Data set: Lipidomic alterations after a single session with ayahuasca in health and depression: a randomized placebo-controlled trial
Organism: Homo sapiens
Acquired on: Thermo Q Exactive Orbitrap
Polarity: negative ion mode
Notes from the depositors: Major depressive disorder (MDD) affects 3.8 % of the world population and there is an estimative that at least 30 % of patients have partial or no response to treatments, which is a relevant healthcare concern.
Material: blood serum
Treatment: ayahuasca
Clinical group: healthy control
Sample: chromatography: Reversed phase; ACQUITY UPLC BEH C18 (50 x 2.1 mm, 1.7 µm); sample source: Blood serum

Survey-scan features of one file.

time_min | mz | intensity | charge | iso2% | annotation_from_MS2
0.15 | 348.903 | 8.9e5 | 1 | 16 |
0.17 | 133.014 | 5.8e5 | - | - | Malic acid, C4H6O5 [M-H]-
0.20 | 123.902 | 6.8e5 | - | - |
0.21 | 137.028 | 6.1e5 | - | - |
0.34 | 412.874 | 9.1e5 | - | - |
0.34 | 424.856 | 5.8e5 | 1 | - |
0.35 | 346.879 | 1.9e6 | 1 | - |
0.47 | 313.931 | 6.3e6 | - | - |
0.47 | 235.954 | 3.0e6 | - | - |
0.48 | 391.908 | 2.3e6 | - | - |
0.48 | 315.927 | 6.7e5 | - | - |
0.49 | 392.907 | 6.0e5 | - | - |
0.51 | 314.929 | 1.3e6 | - | - |
0.52 | 469.885 | 6.8e5 | 1 | 22 |
0.56 | 355.978 | 6.5e5 | - | - |
0.58 | 374.895 | 7.2e5 | - | - |
0.63 | 468.282 | 1.8e6 | 1 | 6 |
0.63 | 380.033 | 1.0e6 | 1 | - |
0.68 | 167.932 | 2.0e6 | - | - |
0.69 | 146.966 | 9.8e6 | - | - |
0.69 | 119.947 | 9.2e5 | - | - |
0.69 | 169.929 | 6.1e5 | - | - |
0.70 | 254.961 | 1.1e6 | - | - |
0.73 | 286.912 | 9.3e6 | - | - |
0.73 | 288.909 | 4.0e6 | - | - |
0.74 | 208.935 | 3.0e7 | - | - |
0.74 | 210.932 | 1.2e7 | - | - |
0.75 | 212.002 | 3.1e6 | 1 | 6 |
0.75 | 188.986 | 2.6e6 | 1 | 5 |
0.75 | 353.014 | 2.4e6 | - | - |
0.75 | 126.905 | 1.4e6 | - | - |
0.75 | 134.895 | 1.2e6 | - | - |
0.75 | 355.011 | 1.1e6 | 1 | 14 |
0.75 | 254.882 | 8.8e5 | - | - |
0.75 | 173.009 | 7.6e5 | - | - |
0.75 | 252.884 | 7.4e5 | - | - |
0.75 | 191.020 | 7.1e5 | - | - |
0.75 | 230.012 | 7.0e5 | - | - |
0.76 | 187.007 | 8.5e7 | 1 | 4 | C7H7O4S-
0.76 | 203.002 | 9.3e6 | 1 | 4 | C7H7O5S-
0.76 | 139.007 | 6.7e6 | 1 | 4 | C3H7O4S-
0.76 | 172.991 | 5.2e6 | 1 | 5 |
0.76 | 174.937 | 2.2e6 | - | - |
0.76 | 132.868 | 1.6e6 | - | - |
0.76 | 216.909 | 1.4e6 | - | - |
0.76 | 156.916 | 1.0e6 | - | - |
0.76 | 355.035 | 1.0e6 | 1 | - |
0.77 | 167.021 | 5.4e7 | 1 | 1 |
0.77 | 154.919 | 3.5e6 | - | - |
0.77 | 441.263 | 2.3e6 | 1 | 38 |
0.77 | 307.082 | 1.9e6 | 1 | - |
0.77 | 263.104 | 1.7e6 | 1 | - | Phenylacetylglutamine, C13H16N2O4 [M-H]-
0.77 | 280.974 | 1.3e6 | - | - |
0.77 | 255.088 | 1.3e6 | - | - |
0.77 | 131.035 | 1.2e6 | - | - |
0.77 | 201.113 | 1.1e6 | 1 | - |
0.77 | 134.865 | 9.7e5 | - | - |
0.77 | 145.051 | 8.8e5 | - | - |
0.77 | 236.856 | 6.8e5 | - | - |
0.77 | 168.018 | 6.5e5 | - | - |
0.77 | 152.884 | 6.3e5 | - | - |
0.77 | 165.019 | 6.3e5 | - | - |
0.77 | 189.040 | 6.3e5 | - | - |
0.78 | 178.051 | 3.8e6 | 1 | - |
0.78 | 367.158 | 1.8e6 | 1 | - |
0.78 | 185.057 | 1.5e6 | - | - |
0.78 | 130.957 | 1.1e6 | - | - |
0.78 | 234.859 | 9.6e5 | - | - |
0.78 | 213.022 | 9.6e5 | 1 | - |
0.78 | 252.979 | 8.2e5 | - | - |
0.78 | 245.103 | 6.1e5 | - | - |
0.78 | 188.035 | 5.9e5 | - | - |
0.80 | 128.035 | 1.1e7 | 1 | - | C5H6NO3-
0.80 | 209.934 | 3.2e6 | - | - |
0.80 | 116.973 | 2.1e6 | - | - |
0.80 | 211.931 | 9.7e5 | - | - |
0.80 | 118.970 | 7.4e5 | - | - |
0.80 | 212.928 | 6.8e5 | - | - |
0.80 | 315.145 | 6.5e5 | - | - |
0.80 | 397.205 | 5.9e5 | - | - |
0.82 | 286.912 | 1.2e7 | - | - |
0.82 | 232.925 | 7.9e6 | - | - |
0.82 | 288.909 | 5.3e6 | - | - |
0.82 | 364.889 | 3.7e6 | 1 | 43 |
0.82 | 313.931 | 2.9e6 | - | - |
0.82 | 287.912 | 1.7e6 | - | - |
0.82 | 346.879 | 1.2e6 | 1 | 52 |
0.82 | 268.902 | 1.2e6 | - | - |
0.82 | 235.954 | 1.2e6 | - | - |
0.82 | 233.924 | 1.0e6 | 1 | - |
0.82 | 391.908 | 1.0e6 | - | - |
0.82 | 370.869 | 9.2e5 | - | - |
0.82 | 103.040 | 8.1e5 | - | - | C4H7O3-
0.82 | 234.921 | 7.4e5 | - | - |
0.82 | 267.124 | 7.0e5 | 1 | - |
0.82 | 289.908 | 6.7e5 | - | - |
0.82 | 328.959 | 6.5e5 | - | - |
0.82 | 185.082 | 6.4e5 | - | - |
0.82 | 200.945 | 6.2e5 | - | - |
0.85 | 119.947 | 1.5e6 | - | - |
0.86 | 146.046 | 1.1e6 | 1 | - | C5H8NO4-
0.86 | 121.944 | 5.8e5 | - | - |
0.87 | 169.929 | 7.1e5 | - | - |
0.88 | 146.966 | 1.5e7 | - | - |
0.88 | 167.932 | 2.4e6 | - | - |
0.88 | 311.140 | 7.1e5 | 1 | - |
0.89 | 171.028 | 1.9e6 | 1 | - |
0.89 | 174.002 | 1.2e6 | - | - |
0.89 | 201.038 | 8.5e5 | - | - |
0.91 | 142.020 | 3.1e6 | - | - |
0.91 | 177.092 | 1.1e6 | 1 | - |
0.91 | 242.176 | 1.0e6 | 1 | - | C13H24NO3-
0.93 | 293.176 | 8.2e6 | 1 | 2 |
0.93 | 269.088 | 1.9e6 | 1 | - | C9H17O9-
0.93 | 239.129 | 8.0e5 | 1 | - |
0.93 | 269.131 | 8.0e5 | 1 | - |
0.93 | 375.179 | 6.5e5 | - | - |
0.93 | 236.105 | 6.2e5 | - | - |
0.95 | 215.033 | 2.9e7 | 1 | 31 |
0.95 | 179.056 | 9.8e6 | 1 | 1 |
0.95 | 242.052 | 6.4e6 | 1 | - |
0.95 | 239.077 | 1.5e6 | 1 | - |
0.95 | 119.035 | 1.3e6 | - | - |
0.95 | 265.148 | 1.2e6 | 1 | - |
0.95 | 113.025 | 1.1e6 | - | - |
0.95 | 143.035 | 1.1e6 | - | - |
0.95 | 101.024 | 8.4e5 | - | - | C4H5O3-
0.97 | 161.046 | 2.7e6 | 1 | - |
0.97 | 124.007 | 1.9e6 | - | - |
0.97 | 314.928 | 1.2e6 | - | - |
0.97 | 223.082 | 1.1e6 | 1 | - | C8H15O7-
0.98 | 232.979 | 1.2e6 | - | - |
0.99 | 297.153 | 1.3e6 | 1 | 9 |
0.99 | 135.031 | 1.0e6 | - | - |
1.03 | 151.040 | 9.6e5 | 1 | - |
1.04 | 435.203 | 4.7e7 | 1 | 4 | C23H31O8-
1.04 | 411.158 | 1.2e7 | 1 | 32 |
1.04 | 438.177 | 7.7e6 | 1 | 4 |
1.04 | 142.020 | 2.9e6 | - | - |
1.04 | 421.187 | 2.0e6 | 1 | - |
1.04 | 180.067 | 1.4e6 | - | - |
1.04 | 375.181 | 1.1e6 | 1 | - | C21H27O6-
1.04 | 374.895 | 7.6e5 | 1 | - |
1.04 | 277.108 | 7.2e5 | 1 | - |
1.04 | 125.024 | 7.2e5 | - | - |
1.05 | 297.134 | 1.4e6 | 1 | - |
1.05 | 357.156 | 6.4e5 | 1 | - |
1.08 | 477.213 | 7.7e6 | 1 | 5 |
1.09 | 311.169 | 3.3e6 | 1 | 4 |
1.09 | 453.169 | 1.3e6 | 1 | 36 |
1.09 | 480.188 | 8.0e5 | 1 | - |
1.10 | 203.083 | 2.3e6 | 1 | - | C11H11N2O2-
1.12 | 154.947 | 5.9e6 | - | - |
1.12 | 215.005 | 2.0e6 | - | - |
1.12 | 468.282 | 9.0e5 | - | - |
1.12 | 174.955 | 8.2e5 | - | - |
1.13 | 793.381 | 2.1e6 | 1 | 15 |
1.13 | 796.356 | 1.1e6 | 1 | 14 |
1.13 | 769.337 | 7.7e5 | 1 | 28 |
1.14 | 130.087 | 5.8e6 | 1 | - |
1.14 | 164.072 | 3.0e6 | 1 | - |
1.14 | 212.090 | 1.1e6 | 1 | - |
1.15 | 116.072 | 1.6e6 | - | - | C5H10NO2-
1.15 | 150.002 | 7.1e5 | - | - |
1.19 | 145.062 | 2.1e6 | 1 | - | C5H9N2O3-
1.19 | 114.056 | 6.4e5 | - | - |
1.20 | 219.106 | 1.5e6 | 1 | - |
1.21 | 325.184 | 3.0e6 | 1 | 6 |
1.21 | 319.228 | 7.5e5 | 1 | - |
1.25 | 445.187 | 8.4e5 | 1 | - |
1.26 | 719.344 | 1.9e6 | 1 | 12 |
1.26 | 722.319 | 1.2e6 | 1 | 12 |
1.28 | 695.300 | 6.5e5 | 1 | 35 |
1.31 | 758.047 | 8.0e5 | 1 | 16 |
1.34 | 319.228 | 6.7e5 | - | - |
1.35 | 239.060 | 1.1e6 | - | - |
1.39 | 156.991 | 4.5e6 | 1 | 8 |
1.39 | 339.200 | 1.7e6 | 1 | 6 |
1.40 | 473.218 | 3.5e6 | 1 | 7 |
1.44 | 533.276 | 7.8e5 | 1 | - |
1.45 | 199.170 | 1.7e6 | 1 | - |
1.55 | 448.174 | 3.7e6 | 1 | 6 |
1.55 | 445.200 | 2.5e6 | 1 | 3 |
1.55 | 421.155 | 2.2e6 | 1 | 31 |
1.59 | 233.103 | 3.3e6 | 1 | 6 |
1.59 | 293.125 | 1.3e6 | 1 | 8 |
1.59 | 225.186 | 1.1e6 | 1 | - | C14H25O2-
1.73 | 142.020 | 2.0e6 | - | - |
1.73 | 250.145 | 5.7e5 | 1 | - |
1.77 | 310.902 | 1.4e6 | - | - |
1.80 | 292.892 | 1.2e6 | - | - |
1.83 | 143.108 | 1.2e6 | - | - | C8H15O2-
1.83 | 169.929 | 1.0e6 | - | - |
1.85 | 146.966 | 2.1e7 | 1 | - |
1.85 | 167.932 | 3.2e6 | - | - |
1.85 | 119.947 | 1.2e6 | - | - |
1.88 | 463.012 | 6.8e5 | - | - |
1.90 | 254.961 | 2.6e6 | - | - |
1.90 | 440.949 | 1.3e6 | 1 | - |
1.90 | 336.964 | 1.1e6 | - | - |
1.90 | 381.009 | 9.1e5 | - | - |
1.91 | 141.017 | 4.0e8 | 1 | 1 |
1.91 | 305.023 | 1.1e8 | 1 | 1 |
1.91 | 387.026 | 9.3e7 | 1 | 2 |
1.91 | 223.020 | 5.6e7 | 1 | 1 |
1.91 | 469.029 | 5.6e7 | 1 | 3 |
1.91 | 551.032 | 3.3e7 | 1 | 4 |
1.91 | 633.035 | 1.9e7 | 1 | 4 |
1.91 | 127.001 | 1.3e7 | 1 | 1 |
1.91 | 715.039 | 1.2e7 | 1 | 7 |
1.91 | 373.010 | 9.6e6 | 1 | 3 |
1.91 | 291.008 | 7.5e6 | 1 | - |
1.91 | 455.014 | 7.3e6 | 1 | 4 |
1.91 | 537.017 | 5.5e6 | 1 | - |
1.91 | 143.991 | 4.5e6 | - | - |
1.91 | 619.020 | 4.0e6 | 1 | - |
1.91 | 797.042 | 3.9e6 | 1 | - |
1.91 | 209.004 | 2.8e6 | - | - |
1.91 | 701.023 | 2.5e6 | 1 | - |
1.91 | 345.016 | 2.4e6 | 1 | - |
1.91 | 879.045 | 1.8e6 | - | - |
1.91 | 427.019 | 1.7e6 | 1 | - |
1.91 | 362.982 | 1.5e6 | - | - |
1.91 | 390.001 | 1.4e6 | - | - |
1.91 | 403.000 | 1.3e6 | 1 | - |
1.91 | 783.026 | 1.3e6 | - | - |
1.91 | 522.952 | 1.0e6 | 1 | 13 |
1.91 | 444.985 | 9.1e5 | - | - |
1.91 | 320.997 | 8.6e5 | - | - |
1.91 | 509.021 | 8.5e5 | - | - |
1.91 | 567.006 | 7.8e5 | - | - |
1.91 | 127.997 | 7.7e5 | - | - |
1.91 | 377.058 | 7.6e5 | 1 | - |
1.91 | 574.994 | 7.1e5 | - | - |
1.91 | 523.001 | 6.9e5 | - | - |
1.91 | 591.025 | 6.9e5 | - | - |
1.91 | 526.988 | 6.7e5 | - | - |
1.91 | 656.997 | 5.9e5 | - | - |
1.92 | 317.037 | 1.2e6 | 1 | - |
1.92 | 485.003 | 1.0e6 | - | - |
1.92 | 604.955 | 8.8e5 | 1 | - |
1.92 | 358.995 | 8.5e5 | - | - |
1.92 | 263.013 | 8.5e5 | - | - |
1.92 | 472.004 | 7.1e5 | - | - |
1.92 | 280.979 | 7.0e5 | - | - |
1.92 | 440.998 | 6.3e5 | - | - |
1.93 | 358.946 | 1.5e6 | 1 | - |
1.93 | 116.973 | 1.3e6 | - | - |
1.93 | 141.063 | 1.1e6 | - | - |
1.93 | 140.974 | 1.1e6 | - | - |
1.93 | 418.967 | 1.1e6 | 1 | - |
1.93 | 500.970 | 6.1e5 | 1 | - |
1.94 | 276.943 | 8.2e5 | - | - |
1.94 | 200.945 | 5.9e5 | - | - |
1.96 | 418.913 | 6.2e5 | - | - |
1.97 | 396.931 | 6.9e5 | 1 | - |
1.97 | 301.218 | 6.1e5 | 1 | - |
2.01 | 146.966 | 2.3e7 | - | - |
2.01 | 233.155 | 2.4e6 | 1 | - |
2.01 | 119.947 | 1.1e6 | - | - |
2.12 | 277.217 | 4.1e6 | 1 | 2 |
2.14 | 142.020 | 2.1e6 | - | - |
2.17 | 286.912 | 1.3e6 | - | - |
2.19 | 313.931 | 1.7e6 | - | - |
2.20 | 288.909 | 5.7e5 | - | - |
2.23 | 227.202 | 8.9e6 | 1 | 1 | C14H27O2-
2.24 | 142.020 | 2.0e6 | - | - |
2.28 | 327.233 | 3.0e6 | 1 | 4 |
2.29 | 156.991 | 1.6e7 | 1 | 7 |
2.31 | 142.020 | 1.9e6 | - | - |
2.41 | 143.108 | 1.3e6 | - | - | C8H15O2-
2.46 | 127.001 | 1.4e6 | - | - |
2.48 | 142.020 | 1.8e6 | - | - |
2.51 | 253.217 | 1.6e7 | 1 | 1 |
2.51 | 335.221 | 6.6e5 | 1 | - |
2.61 | 142.020 | 1.7e6 | - | - |
2.64 | 143.108 | 1.3e6 | - | - | C8H15O2-
2.71 | 303.233 | 9.7e6 | 1 | 2 |
2.77 | 205.160 | 1.5e6 | 1 | - |
2.80 | 370.869 | 7.8e5 | - | - |
2.81 | 310.902 | 1.9e6 | - | - |
2.83 | 127.001 | 1.3e6 | - | - |
2.93 | 292.892 | 1.6e6 | - | - |
2.98 | 241.217 | 1.7e6 | 1 | - |
2.99 | 374.895 | 6.6e5 | - | - |
3.02 | 361.236 | 2.0e6 | 1 | 3 |
3.02 | 375.221 | 2.0e6 | 1 | - |
3.03 | 279.233 | 5.6e7 | 1 | 2 |
3.07 | 233.924 | 7.5e5 | - | - |
3.08 | 232.925 | 5.2e6 | - | - |
3.16 | 361.187 | 1.2e7 | 1 | 5 |
3.16 | 301.166 | 1.2e7 | 1 | 6 |
3.16 | 347.172 | 6.3e5 | 1 | - |
3.16 | 337.143 | 5.9e5 | 1 | 45 |
3.20 | 329.249 | 8.5e5 | 1 | - |
3.23 | 169.929 | 1.1e6 | - | - |
3.24 | 167.932 | 3.4e6 | - | - |
3.28 | 456.996 | 8.0e5 | 1 | - |
3.34 | 218.006 | 4.8e6 | - | - |
3.38 | 236.992 | 3.7e6 | - | - |
3.38 | 219.007 | 7.8e5 | - | - |
3.40 | 201.026 | 2.6e7 | 1 | 13 |
3.40 | 283.029 | 2.5e6 | 1 | 16 |
3.40 | 359.015 | 2.5e6 | 1 | 14 |
3.40 | 220.996 | 1.6e6 | - | - |
3.40 | 187.010 | 1.1e6 | 1 | 13 |
3.40 | 364.889 | 6.5e5 | - | - |
3.41 | 202.988 | 3.3e6 | - | - |
3.41 | 374.992 | 3.0e6 | 1 | - |
3.41 | 208.935 | 2.2e6 | - | - |
3.41 | 217.039 | 7.0e5 | - | - |
3.41 | 237.993 | 5.8e5 | 1 | - |
3.42 | 254.949 | 2.1e6 | - | - |
3.42 | 267.233 | 8.9e5 | 1 | - |
3.44 | 210.932 | 9.4e5 | - | - |
3.46 | 313.931 | 2.7e6 | - | - |
3.47 | 235.954 | 1.3e6 | - | - |
3.47 | 288.909 | 9.2e5 | - | - |
3.71 | 305.249 | 1.3e6 | 1 | - |
3.74 | 391.908 | 9.1e5 | - | - |
3.82 | 361.260 | 1.9e6 | 1 | - | C19H37O6-
3.98 | 286.912 | 2.2e6 | - | - |
4.03 | 255.233 | 8.4e7 | 1 | 1 |
4.03 | 351.221 | 3.1e6 | 1 | 3 |
4.03 | 337.236 | 3.0e6 | 1 | - |
4.03 | 413.222 | 1.2e6 | 1 | - |
4.43 | 331.264 | 6.4e5 | 1 | - |
4.47 | 281.249 | 1.4e8 | 1 | 2 |
4.47 | 377.236 | 5.6e6 | 1 | 2 |
4.47 | 363.252 | 5.2e6 | 1 | 2 |
4.48 | 439.238 | 1.2e6 | 1 | - |
4.49 | 143.108 | 1.3e6 | - | - | C8H15O2-
4.66 | 269.249 | 1.7e6 | 1 | - |
4.74 | 142.020 | 1.7e6 | - | - |
4.84 | 307.264 | 1.2e6 | 1 | - |
4.95 | 269.249 | 3.2e6 | 1 | - |
5.18 | 375.185 | 2.1e6 | 1 | 11 |
5.18 | 602.347 | 1.2e6 | 1 | 9 |
5.18 | 546.259 | 8.7e5 | 1 | - |
5.18 | 816.577 | 6.2e5 | 1 | 24 | PC 34:2, C42H80NO8P [M+CH3COO]-
5.22 | 389.291 | 1.1e7 | 1 | 3 |
5.22 | 365.246 | 1.2e6 | 1 | 27 |
5.22 | 671.268 | 6.5e5 | 1 | 28 |
5.23 | 695.312 | 1.3e7 | 1 | 10 |
5.23 | 698.287 | 5.8e5 | 1 | - |
5.34 | 389.309 | 1.9e6 | - | - |
5.40 | 112.986 | 1.2e6 | - | - |
5.42 | 353.014 | 9.4e5 | - | - |
5.44 | 124.991 | 1.8e6 | - | - |
5.44 | 339.200 | 8.1e5 | 1 | - |
5.44 | 380.033 | 6.6e5 | 1 | - |
5.45 | 389.291 | 2.5e8 | 1 | 3 |
5.45 | 365.246 | 2.6e7 | 1 | 30 |
5.45 | 441.263 | 1.1e7 | 1 | 36 |
5.45 | 375.275 | 5.8e6 | 1 | 3 |
5.45 | 317.037 | 1.2e6 | 1 | 9 |
5.45 | 244.997 | 9.0e5 | - | - |
5.45 | 537.347 | 7.8e5 | 1 | 13 |
5.45 | 452.294 | 7.6e5 | - | - |
5.45 | 377.058 | 7.0e5 | 1 | - |
5.50 | 519.279 | 7.9e5 | 1 | 10 |
5.50 | 540.321 | 6.3e5 | - | - |
5.59 | 578.346 | 2.5e6 | 1 | 7 |
5.72 | 415.307 | 6.4e5 | 1 | - |
5.88 | 283.264 | 7.0e7 | 1 | 2 |
5.88 | 379.252 | 2.6e6 | 1 | - |
5.88 | 365.267 | 2.3e6 | 1 | - |
5.92 | 119.947 | 9.4e5 | - | - |
5.98 | 313.931 | 1.6e6 | - | - |
6.15 | 309.280 | 1.1e6 | 1 | - |
6.30 | 235.954 | 1.0e6 | - | - |
6.34 | 403.307 | 6.0e5 | 1 | - |
6.36 | 554.346 | 2.7e6 | 1 | 7 |
6.53 | 461.116 | 2.9e6 | 1 | 21 |
6.53 | 521.137 | 1.3e6 | 1 | 24 |
6.53 | 524.112 | 1.1e6 | 1 | 28 |
6.53 | 497.093 | 7.3e5 | 1 | 59 |
6.67 | 146.966 | 1.8e7 | - | - |
6.68 | 167.932 | 3.1e6 | - | - |
7.00 | 636.350 | 1.4e6 | 1 | - |
7.01 | 554.346 | 2.0e7 | 1 | 6 |
7.01 | 540.332 | 8.6e5 | 1 | - | LPC 16:0, C24H50NO7P [M+HCOO]-
7.09 | 393.278 | 9.5e5 | 1 | 30 |
7.10 | 417.322 | 6.9e6 | 1 | 4 | C23H45O6-
7.19 | 169.929 | 9.9e5 | - | - |
7.26 | 580.362 | 2.3e6 | 1 | 7 |
7.45 | 112.986 | 1.4e6 | - | - |
7.45 | 540.321 | 7.5e5 | 1 | 9 |
7.45 | 618.299 | 5.9e5 | 1 | - |
7.46 | 420.297 | 8.2e5 | 1 | - |
7.46 | 380.033 | 7.8e5 | 1 | 20 | C16H9F3N3O3S-
7.47 | 417.322 | 1.5e8 | 1 | 4 | C23H45O6-
7.47 | 393.278 | 2.1e7 | 1 | 32 |
7.47 | 441.263 | 1.2e7 | 1 | 37 |
7.47 | 403.307 | 4.5e6 | 1 | 5 |
7.47 | 489.248 | 1.2e6 | 1 | - |
7.49 | 444.262 | 1.2e6 | - | - |
7.49 | 353.014 | 9.6e5 | - | - |
7.51 | 519.279 | 1.3e6 | - | - |
7.61 | 167.932 | 2.4e6 | - | - |
